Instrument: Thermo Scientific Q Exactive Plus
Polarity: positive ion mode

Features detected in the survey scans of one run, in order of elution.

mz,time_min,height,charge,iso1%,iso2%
542.1301,11.00,7.4e5,-,-,-
545.1336,11.00,7.3e5,-,-,-
531.8307,11.00,5.7e5,-,-,-
555.9530,11.00,5.3e5,-,-,-
651.3747,11.02,1.2e6,2,68,-
564.3564,11.02,1.2e6,-,-,-
560.9508,11.02,8.6e5,-,-,-
560.7501,11.02,8.1e5,-,-,-
564.1556,11.02,7.5e5,-,-,-
557.3454,11.02,7.5e5,-,-,-
557.7463,11.02,7.4e5,-,-,-
568.3631,11.02,5.9e5,-,-,-
675.6684,11.02,5.8e5,2,52,-
531.5798,11.02,5.6e5,2,55,-
523.3174,11.02,5.6e5,-,-,-
536.5888,11.02,5.1e5,-,-,-
567.7615,11.03,2.7e6,-,-,-
567.9620,11.03,2.0e6,-,-,-
567.5607,11.03,1.9e6,-,-,-
739.4267,11.03,1.8e6,2,67,-
554.1402,11.03,1.2e6,-,-,-
552.9467,11.03,1.2e6,-,-,-
550.7346,11.03,1.2e6,-,-,-
568.1627,11.03,1.2e6,-,-,-
553.1477,11.03,9.5e5,-,-,-
550.9353,11.03,9.1e5,-,-,-
553.9395,11.03,9.0e5,1,37,-
557.5457,11.03,8.9e5,1,41,106
554.3404,11.03,8.9e5,-,-,-
564.5570,11.03,8.8e5,-,-,-
561.1515,11.03,8.6e5,1,51,90
202.2165,11.03,8.5e5,-,-,-
552.7461,11.03,8.2e5,-,-,-
550.5337,11.03,8.1e5,-,-,-
487.6110,11.03,5.9e5,3,66,-
730.9136,11.03,5.4e5,2,74,-
554.5415,11.03,5.3e5,-,-,-
705.1931,11.03,5.3e5,-,-,-
549.5418,11.03,5.2e5,-,-,-
551.1364,11.03,5.1e5,-,-,-
